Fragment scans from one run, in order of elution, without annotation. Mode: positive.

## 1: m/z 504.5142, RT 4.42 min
[245.092, 100%]
[320.160, 55%]
[173.093, 46%]
[246.096, 24%]
[245.129, 21%]
[185.129, 19%]
[223.107, 19%]
[332.194, 16%]
[260.198, 16%]
[233.165, 14%]
[203.082, 14%]
[217.133, 13%]
[261.198, 11%]
[286.142, 11%]

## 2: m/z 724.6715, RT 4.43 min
[627.322, 100%]
[365.193, 98%]
[348.166, 82%]
[445.217, 62%]
[564.290, 49%]
[217.134, 43%]
[609.310, 42%]
[245.128, 41%]
[360.193, 38%]
[582.324, 35%]
[270.146, 31%]
[722.371, 30%]
[446.226, 29%]
[213.162, 27%]

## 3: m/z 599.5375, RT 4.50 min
[369.177, 100%]
[397.172, 68%]
[268.165, 29%]
[381.248, 20%]
[480.318, 20%]
[211.144, 20%]
[353.255, 19%]
[370.179, 19%]
[482.261, 19%]
[284.088, 18%]
[398.176, 16%]
[351.165, 16%]
[597.377, 14%]
[229.154, 12%]

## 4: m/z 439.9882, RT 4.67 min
[211.144, 100%]
[229.155, 44%]
[183.149, 37%]
[326.207, 30%]
[324.228, 20%]
[212.148, 13%]
[185.165, 8%]
[327.211, 8%]
[325.230, 7%]
[209.129, 7%]
[213.160, 7%]
[230.159, 5%]
[229.126, 5%]
[184.150, 5%]

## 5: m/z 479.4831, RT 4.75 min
[235.107, 100%]
[263.102, 76%]
[217.155, 31%]
[264.104, 18%]
[236.111, 14%]
[247.142, 8%]
[233.165, 7%]
[219.141, 6%]
[362.169, 5%]
[189.102, 5%]
[261.160, 4%]

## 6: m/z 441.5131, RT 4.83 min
[229.155, 100%]
[342.239, 54%]
[211.145, 52%]
[197.128, 41%]
[328.222, 39%]
[183.149, 38%]
[245.186, 22%]
[343.241, 14%]
[230.159, 14%]
[231.168, 14%]
[169.135, 11%]
[212.148, 9%]
[213.161, 9%]
[324.232, 8%]

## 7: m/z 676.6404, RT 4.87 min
[426.198, 100%]
[341.109, 87%]
[454.193, 54%]
[427.200, 25%]
[223.107, 18%]
[408.187, 13%]
[455.195, 12%]
[342.112, 12%]
[313.114, 10%]
[258.145, 5%]
[295.102, 5%]
[428.204, 5%]
[601.258, 5%]
[233.165, 4%]

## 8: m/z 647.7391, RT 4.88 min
[260.160, 100%]
[388.185, 77%]
[249.160, 49%]
[473.274, 40%]
[501.269, 32%]
[426.199, 20%]
[316.149, 19%]
[389.189, 19%]
[187.109, 16%]
[644.360, 15%]
[474.277, 15%]
[360.193, 14%]
[454.191, 14%]
[250.164, 11%]

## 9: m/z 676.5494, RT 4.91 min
[426.198, 100%]
[341.109, 87%]
[454.192, 63%]
[427.201, 26%]
[408.189, 21%]
[223.108, 19%]
[342.115, 13%]
[455.198, 13%]
[313.112, 11%]
[573.265, 10%]
[270.143, 10%]
[428.205, 10%]
[564.294, 8%]
[587.304, 8%]

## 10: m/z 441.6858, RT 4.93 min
[328.223, 100%]
[197.129, 47%]
[211.143, 41%]
[231.170, 28%]
[169.135, 27%]
[329.226, 22%]
[183.149, 17%]
[213.159, 16%]
[310.212, 16%]
[227.117, 8%]
[211.105, 8%]
[215.138, 8%]
[249.159, 8%]
[207.114, 8%]

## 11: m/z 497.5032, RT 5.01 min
[217.134, 100%]
[245.129, 38%]
[253.119, 32%]
[218.137, 27%]
[235.107, 27%]
[332.161, 21%]
[207.115, 14%]
[246.133, 11%]
[400.187, 7%]
[254.121, 7%]
[333.162, 6%]
[382.178, 6%]
[479.232, 5%]
[166.087, 5%]

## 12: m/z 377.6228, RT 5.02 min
[219.150, 100%]
[220.153, 28%]
[231.170, 21%]
[229.155, 10%]
[232.175, 8%]
[247.144, 7%]
[313.162, 6%]
[217.133, 5%]
[213.160, 4%]

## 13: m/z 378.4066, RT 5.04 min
[219.149, 100%]
[231.170, 18%]
[247.144, 13%]
[220.153, 8%]
[201.122, 7%]

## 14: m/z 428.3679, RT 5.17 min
[235.108, 100%]
[236.110, 16%]
[218.080, 12%]
[263.102, 10%]
[166.087, 7%]
[405.215, 7%]
[416.168, 6%]
[253.133, 5%]
[313.154, 5%]
[215.140, 5%]
[197.127, 5%]

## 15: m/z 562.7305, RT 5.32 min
[300.192, 100%]
[235.108, 28%]
[301.195, 19%]
[169.098, 16%]
[247.111, 13%]
[360.155, 11%]
[263.102, 8%]
[203.139, 7%]
[282.180, 5%]
[231.113, 5%]
[304.133, 4%]

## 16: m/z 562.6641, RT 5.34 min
[300.192, 100%]
[235.107, 27%]
[169.098, 19%]
[301.194, 19%]
[263.104, 12%]
[360.156, 9%]
[203.139, 8%]
[247.111, 7%]
[236.109, 6%]
[544.276, 5%]
[282.180, 5%]
[431.193, 4%]
[245.129, 4%]
[342.144, 4%]

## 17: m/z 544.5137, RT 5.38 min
[173.092, 100%]
[320.161, 32%]
[245.128, 14%]
[197.129, 12%]
[321.164, 11%]
[217.137, 8%]
[225.123, 8%]
[174.096, 8%]
[372.191, 7%]
[475.292, 7%]
[215.141, 7%]
[397.247, 6%]
[258.159, 6%]
[451.232, 5%]

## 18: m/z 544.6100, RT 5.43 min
[173.093, 100%]
[320.161, 60%]
[245.129, 23%]
[197.129, 18%]
[225.124, 13%]
[174.095, 11%]
[321.163, 10%]
[201.124, 9%]
[246.131, 9%]
[284.103, 9%]
[282.182, 7%]
[372.192, 6%]
[494.258, 6%]
[475.292, 5%]

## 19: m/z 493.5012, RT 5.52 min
[235.108, 100%]
[263.103, 68%]
[231.170, 25%]
[236.111, 15%]
[217.134, 10%]
[264.105, 8%]
[362.173, 7%]
[219.149, 6%]
[232.176, 6%]
[279.169, 5%]
[187.144, 4%]
[332.158, 4%]

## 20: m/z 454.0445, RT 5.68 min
[229.155, 100%]
[211.145, 43%]
[342.238, 40%]
[183.149, 24%]
[197.128, 22%]
[230.157, 15%]
[245.187, 12%]
[343.240, 10%]
[227.176, 8%]
[452.251, 6%]
[251.152, 5%]
[212.148, 5%]
[199.180, 5%]
[279.148, 5%]

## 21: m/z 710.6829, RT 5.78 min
[464.287, 100%]
[492.282, 74%]
[379.198, 55%]
[227.176, 46%]
[351.203, 37%]
[465.289, 28%]
[591.351, 25%]
[493.284, 19%]
[563.355, 15%]
[240.171, 13%]
[380.201, 12%]
[228.180, 8%]
[268.167, 8%]
[592.353, 7%]

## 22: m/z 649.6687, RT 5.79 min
[227.175, 100%]
[492.279, 38%]
[464.287, 29%]
[591.348, 21%]
[563.355, 15%]
[493.286, 13%]
[465.292, 10%]
[379.197, 8%]
[228.180, 8%]
[424.672, 7%]
[634.352, 7%]
[592.350, 6%]
[380.198, 5%]
[330.120, 5%]

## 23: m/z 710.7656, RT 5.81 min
[464.287, 100%]
[492.282, 72%]
[379.198, 52%]
[591.349, 32%]
[351.203, 27%]
[465.289, 23%]
[493.284, 20%]
[227.176, 19%]
[563.353, 16%]
[240.171, 12%]
[380.201, 11%]
[268.165, 9%]
[592.351, 7%]
[429.270, 7%]

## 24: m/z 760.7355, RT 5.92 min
[482.236, 100%]
[461.238, 77%]
[362.170, 64%]
[465.208, 61%]
[483.237, 32%]
[613.327, 31%]
[574.320, 28%]
[363.173, 26%]
[322.187, 22%]
[350.183, 21%]
[466.211, 17%]
[595.319, 16%]
[462.243, 15%]
[384.235, 12%]

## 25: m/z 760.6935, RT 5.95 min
[362.170, 100%]
[461.239, 89%]
[482.237, 75%]
[465.206, 37%]
[363.174, 30%]
[187.106, 26%]
[613.334, 26%]
[574.323, 25%]
[614.337, 25%]
[463.247, 19%]
[300.189, 18%]
[322.181, 18%]
[595.318, 18%]
[374.204, 17%]

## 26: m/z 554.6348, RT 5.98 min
[342.238, 100%]
[211.145, 64%]
[183.150, 33%]
[343.242, 19%]
[245.186, 17%]
[229.155, 13%]
[213.159, 9%]
[324.227, 8%]
[212.147, 7%]
[356.159, 6%]
[185.165, 6%]
[310.213, 6%]
[246.188, 5%]
[227.174, 5%]

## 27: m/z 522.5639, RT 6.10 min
[263.139, 100%]
[264.143, 17%]
[343.208, 11%]
[456.292, 10%]
[233.166, 9%]
[326.182, 6%]
[457.294, 4%]
[219.148, 4%]

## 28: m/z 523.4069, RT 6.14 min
[263.139, 100%]
[264.142, 15%]
[233.165, 13%]

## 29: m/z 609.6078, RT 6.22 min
[379.197, 100%]
[464.285, 68%]
[328.224, 37%]
[351.202, 34%]
[492.281, 28%]
[385.244, 21%]
[211.145, 18%]
[465.288, 17%]
[591.349, 16%]
[380.200, 14%]
[240.173, 13%]
[268.165, 12%]
[329.223, 11%]
[225.124, 10%]

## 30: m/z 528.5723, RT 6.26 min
[342.238, 100%]
[284.139, 62%]
[183.150, 52%]
[211.144, 46%]
[256.145, 28%]
[397.221, 27%]
[239.117, 23%]
[352.202, 22%]
[511.292, 21%]
[245.187, 20%]
[343.242, 20%]
[229.155, 18%]
[267.113, 17%]
[170.060, 14%]

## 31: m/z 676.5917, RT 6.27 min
[300.192, 100%]
[301.195, 24%]
[447.259, 23%]
[229.118, 13%]
[169.097, 11%]
[376.187, 10%]
[448.262, 8%]
[544.275, 6%]
[245.129, 6%]
[388.149, 6%]
[473.240, 6%]
[203.139, 5%]
[330.180, 5%]
[316.165, 4%]

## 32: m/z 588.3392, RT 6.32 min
[295.144, 100%]
[197.129, 23%]
[296.147, 22%]
[310.213, 16%]
[342.239, 14%]
[423.295, 14%]
[489.307, 14%]
[211.146, 13%]
[267.150, 13%]
[324.227, 12%]
[261.161, 10%]
[328.223, 10%]
[362.205, 9%]
[243.133, 8%]

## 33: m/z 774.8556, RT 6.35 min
[376.186, 100%]
[475.254, 85%]
[588.338, 28%]
[476.257, 27%]
[377.189, 18%]
[229.118, 16%]
[300.191, 12%]
[589.341, 10%]
[187.108, 9%]
[331.163, 7%]
[247.144, 6%]
[447.260, 6%]
[201.123, 6%]
[560.344, 4%]

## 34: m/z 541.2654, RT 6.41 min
[235.108, 100%]
[279.169, 61%]
[263.102, 60%]
[236.111, 16%]
[280.175, 16%]
[264.107, 12%]
[267.152, 9%]
[410.172, 8%]
[365.152, 6%]
[217.097, 6%]
[189.103, 6%]

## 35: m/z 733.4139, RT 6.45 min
[358.197, 100%]
[376.222, 79%]
[263.139, 58%]
[733.411, 44%]
[245.129, 41%]
[475.290, 31%]
[604.330, 27%]
[227.102, 23%]
[359.202, 21%]
[471.280, 20%]
[377.225, 19%]
[243.133, 17%]
[235.144, 15%]
[261.143, 13%]

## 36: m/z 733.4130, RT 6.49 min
[376.223, 100%]
[475.290, 57%]
[263.139, 55%]
[358.211, 45%]
[604.332, 42%]
[245.129, 36%]
[447.295, 23%]
[377.225, 21%]
[243.134, 20%]
[476.295, 18%]
[235.144, 14%]
[605.337, 13%]
[342.203, 11%]
[261.145, 11%]

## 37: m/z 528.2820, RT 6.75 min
[241.191, 100%]
[242.195, 19%]
[298.120, 16%]
[481.372, 11%]
[231.171, 8%]
[270.123, 7%]
[225.098, 7%]
[397.189, 7%]

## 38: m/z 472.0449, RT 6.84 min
[244.129, 100%]
[340.150, 27%]
[312.154, 27%]
[219.149, 21%]
[261.159, 17%]
[245.131, 15%]
[247.146, 14%]
[357.216, 13%]
[233.165, 12%]
[227.066, 12%]
[459.226, 11%]
[360.225, 9%]
[313.158, 8%]
[199.071, 8%]

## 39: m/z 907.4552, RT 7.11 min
[907.453, 100%]
[885.470, 35%]
[886.475, 22%]
[586.285, 9%]
[587.287, 8%]
[443.241, 8%]
[699.368, 6%]
[487.219, 6%]
[682.398, 5%]
[505.262, 5%]
[887.479, 5%]
[443.743, 4%]
[558.285, 4%]
[657.232, 4%]

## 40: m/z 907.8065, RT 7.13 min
[885.471, 100%]
[886.476, 58%]
[487.215, 32%]
[586.285, 29%]
[887.475, 21%]
[443.240, 18%]
[443.742, 15%]
[681.394, 15%]
[587.290, 14%]
[699.368, 11%]
[488.221, 9%]
[700.373, 8%]
[701.381, 8%]
[558.293, 7%]

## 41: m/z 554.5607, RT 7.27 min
[244.129, 100%]
[245.130, 13%]
[227.105, 10%]
[545.774, 7%]
[482.756, 6%]
[525.257, 5%]
[539.299, 5%]

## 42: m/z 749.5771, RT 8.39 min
[293.132, 100%]
[236.110, 59%]
[277.103, 59%]
[569.225, 36%]
[570.229, 16%]
[382.179, 15%]
[294.135, 13%]
[364.169, 9%]
[237.113, 9%]
[278.106, 8%]
[508.210, 7%]
[216.087, 6%]
[383.180, 4%]

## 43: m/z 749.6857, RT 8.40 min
[293.132, 100%]
[236.111, 86%]
[277.103, 50%]
[569.227, 43%]
[294.135, 21%]
[382.178, 17%]
[570.230, 14%]
[237.114, 13%]
[508.209, 13%]
[295.115, 11%]
[216.087, 9%]
[364.168, 9%]
[278.106, 7%]
[383.182, 6%]

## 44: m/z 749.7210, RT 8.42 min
[293.132, 100%]
[236.110, 83%]
[277.103, 40%]
[569.227, 38%]
[294.135, 22%]
[382.179, 15%]
[237.114, 14%]
[508.210, 11%]
[295.115, 10%]
[570.229, 10%]
[216.087, 9%]
[364.169, 9%]
[278.107, 8%]
[551.216, 5%]

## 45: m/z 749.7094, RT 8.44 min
[293.131, 100%]
[236.111, 67%]
[277.103, 42%]
[569.227, 35%]
[294.134, 18%]
[382.179, 18%]
[237.113, 17%]
[570.228, 12%]
[508.211, 12%]
[295.114, 11%]
[364.169, 10%]
[278.106, 7%]
[216.085, 6%]
[383.184, 4%]

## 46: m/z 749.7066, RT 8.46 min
[293.131, 100%]
[236.110, 66%]
[277.102, 39%]
[569.226, 28%]
[294.134, 19%]
[237.114, 18%]
[570.228, 17%]
[382.179, 15%]
[295.112, 14%]
[508.209, 9%]
[364.168, 9%]
[278.106, 8%]
[216.087, 7%]
[509.211, 5%]

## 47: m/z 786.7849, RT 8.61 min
[430.232, 100%]
[331.165, 55%]
[244.129, 53%]
[543.316, 22%]
[431.235, 18%]
[332.167, 10%]
[357.212, 8%]
[213.159, 7%]
[245.131, 6%]
[402.239, 6%]
[544.321, 5%]

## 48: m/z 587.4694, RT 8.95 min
[236.110, 100%]
[293.131, 40%]
[277.102, 37%]
[237.113, 15%]
[569.226, 9%]
[278.105, 7%]
[294.135, 6%]
[216.051, 6%]
[295.116, 5%]
[238.105, 5%]
[265.137, 5%]
[259.092, 4%]

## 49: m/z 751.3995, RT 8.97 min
[751.398, 100%]
[680.362, 11%]
[730.415, 7%]
[681.367, 6%]
[432.245, 4%]
[516.269, 4%]

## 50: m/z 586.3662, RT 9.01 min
[236.110, 100%]
[293.132, 54%]
[293.097, 27%]
[237.115, 16%]
[277.102, 13%]
[294.133, 11%]
[216.049, 7%]
[567.214, 5%]
[238.105, 4%]

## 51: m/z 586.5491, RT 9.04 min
[236.111, 100%]
[293.131, 56%]
[237.113, 20%]
[293.097, 17%]
[277.102, 16%]
[278.106, 8%]
[294.134, 7%]
[567.213, 4%]
[294.102, 4%]

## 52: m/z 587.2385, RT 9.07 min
[236.110, 100%]
[293.131, 69%]
[237.112, 22%]
[294.133, 17%]
[277.102, 12%]
[265.136, 10%]
[293.098, 8%]
[259.093, 7%]
[238.107, 5%]
[382.188, 4%]
[216.085, 4%]

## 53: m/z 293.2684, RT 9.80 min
[236.110, 100%]
[265.135, 14%]
[237.111, 11%]

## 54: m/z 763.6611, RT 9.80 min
[293.132, 100%]
[236.110, 98%]
[382.178, 39%]
[294.135, 21%]
[237.113, 15%]
[383.181, 9%]
[295.127, 6%]
[238.106, 5%]

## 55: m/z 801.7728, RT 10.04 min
[311.142, 100%]
[236.110, 38%]
[312.146, 21%]
[237.114, 6%]
[313.139, 4%]

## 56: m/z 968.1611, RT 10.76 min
[474.320, 100%]
[456.310, 68%]
[475.324, 35%]
[457.312, 21%]
[438.300, 13%]
[476.326, 9%]
[439.297, 5%]
[458.315, 5%]
[360.215, 5%]
[287.164, 4%]

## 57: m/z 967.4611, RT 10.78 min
[474.322, 100%]
[456.310, 56%]
[475.324, 30%]
[457.313, 19%]
[438.300, 12%]
[476.326, 6%]
[439.299, 4%]
[332.221, 4%]
[458.317, 4%]

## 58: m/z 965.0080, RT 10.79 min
[474.322, 100%]
[456.311, 55%]
[475.324, 28%]
[457.313, 18%]
[438.300, 10%]
[476.326, 5%]

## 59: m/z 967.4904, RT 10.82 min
[474.322, 100%]
[456.311, 51%]
[475.324, 29%]
[457.313, 18%]
[438.299, 12%]
[476.326, 6%]
[378.227, 4%]

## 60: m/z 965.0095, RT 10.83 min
[474.321, 100%]
[456.310, 52%]
[475.324, 28%]
[457.313, 17%]
[438.299, 12%]
[476.327, 4%]

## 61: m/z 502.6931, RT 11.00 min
[160.097, 100%]
[378.262, 64%]
[406.258, 40%]
[202.108, 19%]
[484.341, 17%]
[379.265, 16%]
[407.264, 15%]
[270.169, 15%]
[161.099, 13%]
[350.233, 9%]
[308.185, 8%]
[336.217, 8%]
[343.189, 7%]
[475.304, 7%]

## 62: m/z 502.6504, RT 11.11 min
[160.097, 100%]
[378.263, 65%]
[406.258, 63%]
[202.107, 22%]
[484.340, 21%]
[379.266, 18%]
[161.099, 13%]
[407.261, 13%]
[270.169, 12%]
[350.229, 10%]
[215.143, 9%]
[336.216, 9%]
[343.189, 8%]
[197.133, 8%]

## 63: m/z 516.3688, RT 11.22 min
[516.367, 100%]
[215.142, 17%]
[343.190, 16%]
[173.133, 14%]
[207.101, 13%]
[189.163, 10%]
[187.150, 9%]
[311.234, 9%]
[163.147, 9%]
[273.151, 9%]
[297.188, 9%]
[255.140, 9%]
[211.148, 8%]
[229.155, 8%]

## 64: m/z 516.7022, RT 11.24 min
[201.164, 100%]
[187.148, 92%]
[343.190, 89%]
[215.144, 73%]
[199.148, 61%]
[233.154, 60%]
[235.095, 55%]
[273.148, 51%]
[207.101, 48%]
[249.111, 47%]
[189.163, 46%]
[225.163, 45%]
[175.149, 43%]
[217.121, 42%]

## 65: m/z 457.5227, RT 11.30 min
[209.133, 100%]
[439.284, 86%]
[225.165, 74%]
[211.148, 66%]
[187.148, 62%]
[171.116, 60%]
[213.164, 52%]
[255.173, 51%]
[353.208, 50%]
[258.207, 47%]
[229.121, 47%]
[159.118, 44%]
[229.163, 42%]
[183.115, 41%]

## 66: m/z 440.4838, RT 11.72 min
[299.258, 100%]
[300.261, 27%]
[243.232, 19%]
[225.220, 4%]

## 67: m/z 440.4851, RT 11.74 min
[299.258, 100%]
[300.262, 25%]
[243.232, 14%]

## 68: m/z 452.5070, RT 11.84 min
[311.258, 100%]
[312.261, 25%]
[280.263, 17%]

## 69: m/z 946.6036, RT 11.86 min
[452.276, 100%]
[311.258, 44%]
[453.279, 28%]
[434.265, 11%]
[903.545, 11%]
[312.261, 10%]
[435.269, 6%]
[928.592, 6%]
[391.225, 5%]
[904.555, 5%]
[454.279, 5%]
[478.729, 5%]
[474.256, 4%]

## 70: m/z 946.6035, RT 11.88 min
[452.277, 100%]
[311.258, 35%]
[453.282, 23%]
[434.266, 12%]
[903.545, 10%]
[459.310, 9%]
[904.546, 9%]
[474.259, 9%]
[312.259, 6%]
[391.217, 5%]

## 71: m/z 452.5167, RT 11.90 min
[311.258, 100%]
[312.261, 25%]
[280.263, 17%]
[237.221, 5%]

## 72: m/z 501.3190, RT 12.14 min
[501.317, 100%]
[478.289, 13%]
[479.336, 12%]
[479.297, 9%]
[461.324, 9%]
[483.303, 6%]
[262.130, 5%]

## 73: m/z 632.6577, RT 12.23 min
[250.126, 100%]
[278.121, 32%]
[596.338, 24%]
[614.348, 20%]
[251.129, 19%]
[460.213, 17%]
[442.205, 17%]
[222.096, 15%]
[578.328, 13%]
[560.317, 11%]
[424.191, 10%]
[615.353, 10%]
[414.209, 9%]
[597.342, 9%]

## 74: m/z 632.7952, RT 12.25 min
[250.126, 100%]
[278.121, 31%]
[596.339, 26%]
[251.130, 20%]
[442.205, 19%]
[614.348, 16%]
[460.214, 15%]
[578.328, 12%]
[414.210, 12%]
[396.199, 10%]
[615.349, 9%]
[222.095, 9%]
[424.193, 9%]
[560.317, 8%]

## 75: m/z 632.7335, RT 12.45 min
[250.126, 100%]
[596.340, 37%]
[614.351, 30%]
[278.121, 26%]
[578.329, 21%]
[460.215, 21%]
[251.129, 15%]
[597.343, 14%]
[372.198, 13%]
[354.188, 13%]
[442.204, 11%]
[615.353, 11%]
[579.332, 9%]
[414.208, 8%]

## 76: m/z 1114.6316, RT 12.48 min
[614.349, 100%]
[596.339, 82%]
[615.352, 36%]
[597.342, 30%]
[578.325, 15%]
[598.344, 11%]
[616.352, 11%]
[460.217, 10%]
[250.125, 8%]
[579.330, 7%]
[560.318, 6%]
[372.198, 6%]
[617.350, 6%]
[278.123, 5%]

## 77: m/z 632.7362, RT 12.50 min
[250.126, 100%]
[596.339, 44%]
[614.350, 36%]
[278.121, 25%]
[578.328, 23%]
[460.214, 23%]
[251.129, 20%]
[354.187, 18%]
[597.343, 17%]
[615.353, 14%]
[372.198, 13%]
[442.204, 13%]
[268.136, 10%]
[414.209, 9%]

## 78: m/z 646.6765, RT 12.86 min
[250.126, 100%]
[628.367, 30%]
[610.354, 30%]
[592.341, 27%]
[278.120, 23%]
[474.230, 21%]
[611.357, 19%]
[251.129, 15%]
[368.203, 15%]
[456.220, 14%]
[386.212, 14%]
[593.346, 12%]
[428.224, 12%]
[266.120, 12%]

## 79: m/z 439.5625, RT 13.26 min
[421.275, 100%]
[209.131, 94%]
[251.178, 88%]
[353.210, 84%]
[197.133, 82%]
[249.163, 82%]
[211.147, 74%]
[239.178, 74%]
[183.116, 71%]
[223.148, 70%]
[187.149, 70%]
[237.163, 68%]
[235.147, 67%]
[185.133, 66%]

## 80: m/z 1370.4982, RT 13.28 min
[439.283, 100%]
[457.294, 45%]
[421.273, 33%]
[895.571, 28%]
[455.280, 23%]
[343.192, 22%]
[440.285, 19%]
[913.581, 19%]
[315.196, 17%]
[193.159, 16%]
[458.299, 15%]
[896.576, 15%]
[225.112, 13%]
[361.201, 12%]

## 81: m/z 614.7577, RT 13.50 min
[250.126, 100%]
[596.339, 72%]
[460.214, 57%]
[597.342, 34%]
[268.136, 29%]
[278.121, 23%]
[442.203, 22%]
[578.328, 17%]
[461.217, 16%]
[251.130, 13%]
[266.120, 11%]
[443.208, 11%]
[579.331, 10%]
[252.122, 8%]

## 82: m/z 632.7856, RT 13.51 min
[250.126, 100%]
[596.340, 55%]
[460.215, 41%]
[268.136, 28%]
[614.350, 26%]
[442.204, 26%]
[597.343, 23%]
[278.121, 22%]
[251.129, 16%]
[578.328, 13%]
[461.218, 13%]
[615.353, 11%]
[443.207, 7%]
[372.199, 6%]

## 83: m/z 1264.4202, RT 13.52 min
[614.351, 100%]
[596.340, 44%]
[615.354, 38%]
[597.343, 15%]
[616.353, 10%]
[598.342, 5%]

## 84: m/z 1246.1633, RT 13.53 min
[614.351, 100%]
[615.353, 47%]
[596.339, 20%]
[616.352, 11%]
[597.341, 8%]

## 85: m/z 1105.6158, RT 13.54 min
[614.350, 100%]
[596.339, 63%]
[615.353, 42%]
[597.342, 28%]
[616.352, 21%]
[460.215, 12%]
[250.126, 11%]
[598.342, 7%]
[560.320, 6%]
[578.328, 5%]
[617.356, 4%]

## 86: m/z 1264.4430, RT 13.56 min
[614.351, 100%]
[596.340, 37%]
[615.353, 35%]
[597.342, 15%]
[616.352, 11%]
[598.342, 4%]

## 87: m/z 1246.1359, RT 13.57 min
[614.350, 100%]
[615.352, 48%]
[596.338, 21%]
[616.352, 14%]
[597.343, 7%]
[617.346, 7%]
[598.346, 4%]

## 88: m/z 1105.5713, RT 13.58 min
[614.350, 100%]
[596.339, 65%]
[615.354, 36%]
[597.342, 25%]
[616.353, 15%]
[250.125, 12%]
[460.216, 10%]
[578.327, 8%]
[598.344, 6%]
[617.351, 6%]
[461.218, 4%]
[442.203, 4%]

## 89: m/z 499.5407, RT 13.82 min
[367.261, 100%]
[481.292, 83%]
[482.293, 75%]
[455.311, 37%]
[429.227, 33%]
[437.298, 33%]
[397.270, 24%]

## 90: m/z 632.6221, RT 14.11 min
[250.126, 100%]
[596.339, 57%]
[578.329, 42%]
[278.121, 32%]
[597.343, 30%]
[251.128, 26%]
[372.198, 24%]
[460.214, 19%]
[266.121, 18%]
[354.188, 17%]
[579.332, 16%]
[268.136, 15%]
[560.318, 15%]
[495.475, 15%]

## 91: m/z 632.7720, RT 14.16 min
[250.126, 100%]
[596.339, 71%]
[578.330, 50%]
[278.121, 29%]
[597.342, 28%]
[372.200, 24%]
[579.332, 22%]
[460.214, 20%]
[268.137, 18%]
[354.188, 17%]
[251.129, 16%]
[266.120, 15%]
[430.204, 15%]
[560.318, 15%]

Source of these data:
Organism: Sorangium cellulosum
Instrument: maXis 4G
Preparation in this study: Culture extracts (pools of three biological replicates) and medium blank extracts; LC-MS on maXis 4G qTOF, auto-MS2 versus SPL-MS2 acquisition.
Strain: So ceGT47
Medium: H medium
Method: SPL-MS2
Extract: culture extract
Project: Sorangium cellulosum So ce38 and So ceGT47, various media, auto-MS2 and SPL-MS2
